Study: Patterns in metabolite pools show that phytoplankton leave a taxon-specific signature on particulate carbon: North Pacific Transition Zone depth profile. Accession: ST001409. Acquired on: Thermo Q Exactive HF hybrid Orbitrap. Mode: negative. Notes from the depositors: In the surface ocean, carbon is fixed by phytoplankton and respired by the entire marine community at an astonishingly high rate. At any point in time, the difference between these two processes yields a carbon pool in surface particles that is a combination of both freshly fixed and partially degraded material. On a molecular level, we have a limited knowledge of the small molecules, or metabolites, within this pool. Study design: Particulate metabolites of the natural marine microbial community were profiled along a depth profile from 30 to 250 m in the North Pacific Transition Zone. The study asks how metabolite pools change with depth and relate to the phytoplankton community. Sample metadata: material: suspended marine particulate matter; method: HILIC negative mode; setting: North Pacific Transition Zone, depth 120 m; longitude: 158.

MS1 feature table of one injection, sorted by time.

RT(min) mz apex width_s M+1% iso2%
20.18 310.898 9.6e4 11 - -
20.19 61.027 3.3e5 5 - -
20.19 111.019 1.2e5 16 - -
20.21 138.066 9.7e4 8 - -
20.22 129.091 1.4e5 49 - -
20.22 149.046 1.2e5 10 - -
20.24 60.978 1.5e5 8 - -
20.25 60.957 3.8e5 112 - -
20.25 61.026 2.6e5 6 - -
20.25 60.974 1.8e5 19 - -
20.25 88.003 1.4e5 31 - -
20.25 118.903 1.3e5 13 - -
20.27 186.078 1.7e5 6 - -
20.27 107.043 1.7e5 10 - -
20.27 184.007 9.3e4 9 - -
20.29 112.985 1.5e5 21 - -
20.29 171.138 1.2e5 46 - -
20.30 74.024 1.4e5 25 - -
20.33 160.979 2.7e5 35 - -
20.41 121.040 2.0e5 12 - -
20.41 189.078 1.8e5 10 - -
20.41 137.035 1.5e5 39 - -
20.42 82.029 4.7e5 5 - -
20.42 65.013 3.9e5 9 - -
20.42 110.035 3.1e5 9 - -
20.42 107.024 3.1e5 10 - -
20.42 121.051 2.9e5 9 - -
20.42 95.024 2.8e5 15 - -
20.42 97.040 2.4e5 7 - -
20.42 65.997 2.3e5 8 - -
20.42 82.040 2.2e5 11 - -
20.42 133.051 2.2e5 10 - -
20.42 111.055 2.2e5 42 - -
20.42 157.051 2.2e5 9 - -
20.42 149.046 1.5e5 10 - -
20.42 114.019 1.4e5 11 - -
20.42 96.008 1.2e5 17 - -
20.44 133.040 1.5e5 8 - -
20.45 147.067 1.9e5 26 - -
20.45 61.010 1.5e5 25 - -
20.48 131.035 4.2e5 8 - -
20.48 120.056 3.5e5 10 - -
20.48 93.008 3.2e5 5 - -
20.48 192.972 2.6e5 40 - -
20.48 90.009 2.4e5 6 - -
20.48 162.067 2.1e5 12 - -
20.48 111.019 1.4e5 10 - -
20.48 172.062 1.3e5 8 - -
20.48 160.051 1.2e5 6 - -
20.48 173.046 1.1e5 12 - -
20.48 94.029 9.4e4 6 - -
20.48 162.976 7.7e4 9 - -
20.50 130.040 3.2e5 5 - -
20.50 118.040 2.7e5 11 - -
20.51 60.974 1.6e5 15 - -
20.51 100.039 1.1e5 10 - -
20.54 117.018 8.6e4 5 - -
20.56 311.897 1.1e5 7 - -
20.56 118.903 9.8e4 8 - -
20.56 184.007 8.9e4 7 - -
20.59 171.138 1.2e5 12 - -
20.60 311.399 1.2e5 12 - -
20.62 60.968 2.7e5 8 - -
20.63 111.019 1.7e5 7 - -
20.63 135.982 1.3e5 32 - -
20.65 227.546 2.2e5 7 - -
20.65 116.906 1.5e5 13 - -
20.66 61.009 2.0e5 38 - -
20.68 121.040 1.8e5 8 - -
20.68 149.046 1.8e5 10 - -
20.68 119.024 1.3e5 9 - -
20.68 177.078 1.1e5 6 - -
20.71 61.002 4.2e5 6 - -
20.71 118.040 2.7e5 10 - -
20.71 61.010 1.8e5 8 - -
20.72 122.035 3.8e5 10 - -
20.72 93.008 1.8e5 13 - -
20.72 162.067 1.7e5 15 - -
20.72 311.898 1.6e5 25 - -
20.75 61.027 3.4e5 41 - -
20.77 74.024 1.2e5 5 - -
20.85 138.019 1.3e5 15 - -
20.91 60.974 2.0e5 22 - -
20.91 189.078 1.7e5 14 - -
20.92 206.952 1.9e5 105 - -
20.94 60.979 1.7e5 10 - -
20.94 60.973 1.4e5 13 - -
20.94 88.003 1.2e5 50 - -
20.95 69.008 1.7e5 12 - -
20.97 129.091 1.4e5 73 - -
20.97 184.007 9.5e4 12 - -
20.98 117.018 1.7e5 25 - -
20.98 226.054 1.4e5 26 - -
21.01 177.078 1.2e5 15 - -
21.01 118.903 1.2e5 32 - -
21.03 61.009 1.8e5 23 - -
21.03 117.040 1.5e5 67 - -
21.03 187.062 1.2e5 15 - -
21.04 158.008 1.3e5 13 - -
21.06 214.833 1.9e5 23 - -
